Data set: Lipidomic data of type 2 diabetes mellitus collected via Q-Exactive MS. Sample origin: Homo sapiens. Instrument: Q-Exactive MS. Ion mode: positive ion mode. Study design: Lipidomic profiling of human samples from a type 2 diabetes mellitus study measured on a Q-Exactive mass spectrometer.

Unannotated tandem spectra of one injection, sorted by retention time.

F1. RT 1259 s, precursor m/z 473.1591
peak_mz | rel_int
:--- | :---
116.9682 | 86
134.9786 | 6
195.0361 | 100
237.0828 | 84

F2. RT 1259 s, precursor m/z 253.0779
peak_mz | rel_int
:--- | :---
59.0612 | 44
108.9269 | 100
116.9683 | 25
126.9373 | 17
132.9631 | 19
150.9733 | 5
168.9840 | 77
195.0362 | 20
211.0309 | 9

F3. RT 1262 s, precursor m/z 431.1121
peak_mz | rel_int
:--- | :---
116.9682 | 82
134.9788 | 4
195.0362 | 100
237.0829 | 65

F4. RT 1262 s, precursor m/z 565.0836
peak_mz | rel_int
:--- | :---
116.9682 | 61
195.0361 | 100
268.9497 | 7
310.9960 | 5
329.0074 | 9
371.0543 | 66

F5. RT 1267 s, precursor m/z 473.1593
peak_mz | rel_int
:--- | :---
116.9682 | 80
134.9787 | 6
195.0362 | 100
237.0829 | 76

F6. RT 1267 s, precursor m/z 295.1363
peak_mz | rel_int
:--- | :---
59.0612 | 7
90.9772 | 5
92.0191 | 5
116.9683 | 75
134.9786 | 4
195.0362 | 100
237.0829 | 63

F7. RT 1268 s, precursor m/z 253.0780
peak_mz | rel_int
:--- | :---
59.0612 | 53
108.9269 | 100
116.9683 | 30
126.9372 | 19
132.9631 | 21
150.9733 | 4
168.9839 | 83
195.0361 | 23
211.0308 | 10

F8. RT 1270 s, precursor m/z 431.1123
peak_mz | rel_int
:--- | :---
116.9683 | 78
134.9786 | 5
195.0362 | 100
237.0829 | 92

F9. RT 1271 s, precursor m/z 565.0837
peak_mz | rel_int
:--- | :---
116.9682 | 58
195.0361 | 100
268.9493 | 6
310.9967 | 6
329.0072 | 10
371.0542 | 68

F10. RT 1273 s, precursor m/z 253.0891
peak_mz | rel_int
:--- | :---
59.0612 | 68
108.9269 | 100
116.9683 | 36
126.9372 | 17
132.9631 | 19
150.9738 | 5
168.9840 | 78
195.0362 | 32
211.0310 | 8

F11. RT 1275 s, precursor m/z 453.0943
peak_mz | rel_int
:--- | :---
60.0816 | 18
89.0602 | 10
195.0359 | 8
217.0180 | 43
259.0647 | 100

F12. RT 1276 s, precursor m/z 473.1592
peak_mz | rel_int
:--- | :---
116.9682 | 81
134.9786 | 5
195.0361 | 100
237.0828 | 71

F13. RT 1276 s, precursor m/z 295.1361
peak_mz | rel_int
:--- | :---
59.0612 | 7
90.9770 | 6
116.9683 | 78
134.9786 | 5
195.0361 | 100
237.0829 | 72

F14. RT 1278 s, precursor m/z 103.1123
peak_mz | rel_int
:--- | :---
53.0030 | 32
58.0659 | 24
59.0500 | 14
60.0452 | 30
60.0532 | 15
60.0818 | 13
61.0292 | 100
72.0817 | 6
74.0972 | 63

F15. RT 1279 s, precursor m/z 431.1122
peak_mz | rel_int
:--- | :---
116.9682 | 95
134.9783 | 5
195.0360 | 100
237.0827 | 85

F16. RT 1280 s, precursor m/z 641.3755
peak_mz | rel_int
:--- | :---
92.0216 | 15
116.9682 | 75
195.0361 | 100

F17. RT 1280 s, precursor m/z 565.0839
peak_mz | rel_int
:--- | :---
89.0602 | 5
116.9682 | 65
184.8561 | 4
195.0361 | 100
268.9496 | 7
310.9969 | 6
329.0074 | 10
371.0542 | 69

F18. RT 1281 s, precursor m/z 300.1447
peak_mz | rel_int
:--- | :---
92.0229 | 2
93.0578 | 3
106.0655 | 24
259.0648 | 12
282.1338 | 2
300.1446 | 100

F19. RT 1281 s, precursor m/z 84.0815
peak_mz | rel_int
:--- | :---
53.0030 | 25
55.0551 | 100
69.0339 | 5
75.9971 | 5
84.0815 | 38

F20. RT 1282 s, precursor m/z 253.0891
peak_mz | rel_int
:--- | :---
59.0612 | 100
108.9269 | 59
116.9682 | 43
126.9370 | 10
132.9631 | 12
168.9839 | 49
195.0361 | 46
211.0306 | 6

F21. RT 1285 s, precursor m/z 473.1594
peak_mz | rel_int
:--- | :---
59.0611 | 7
116.9682 | 92
134.9784 | 6
195.0361 | 100
237.0828 | 81
413.2670 | 11

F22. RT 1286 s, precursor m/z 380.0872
peak_mz | rel_int
:--- | :---
116.9683 | 90
186.0581 | 66
195.0362 | 100

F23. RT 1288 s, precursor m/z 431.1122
peak_mz | rel_int
:--- | :---
90.9771 | 5
116.9682 | 79
134.9787 | 6
195.0361 | 100
237.0828 | 75

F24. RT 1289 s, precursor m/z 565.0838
peak_mz | rel_int
:--- | :---
116.9683 | 56
195.0362 | 100
268.9500 | 8
310.9966 | 8
329.0074 | 11
371.0544 | 75

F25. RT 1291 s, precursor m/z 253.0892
peak_mz | rel_int
:--- | :---
59.0612 | 100
108.9269 | 42
116.9682 | 45
126.9373 | 6
132.9630 | 10
168.9839 | 28
195.0361 | 45

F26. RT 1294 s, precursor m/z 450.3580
peak_mz | rel_int
:--- | :---
59.0612 | 37
60.0816 | 100
71.0862 | 6
92.0227 | 5
149.0232 | 28
150.0274 | 6
437.4408 | 4

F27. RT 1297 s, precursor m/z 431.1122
peak_mz | rel_int
:--- | :---
90.9772 | 6
116.9683 | 90
134.9786 | 7
195.0362 | 99
237.0829 | 100

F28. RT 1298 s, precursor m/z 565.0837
peak_mz | rel_int
:--- | :---
89.0602 | 9
116.9682 | 67
184.8555 | 5
195.0360 | 100
268.9501 | 7
310.9969 | 5
329.0073 | 10
371.0540 | 68

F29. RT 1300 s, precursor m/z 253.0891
peak_mz | rel_int
:--- | :---
59.0612 | 100
108.9269 | 35
116.9682 | 42
126.9370 | 6
132.9630 | 8
168.9839 | 21
195.0361 | 45

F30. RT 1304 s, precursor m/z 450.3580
peak_mz | rel_int
:--- | :---
59.0613 | 44
60.0816 | 100
71.0863 | 7
149.0236 | 36
150.0267 | 7
164.9217 | 6
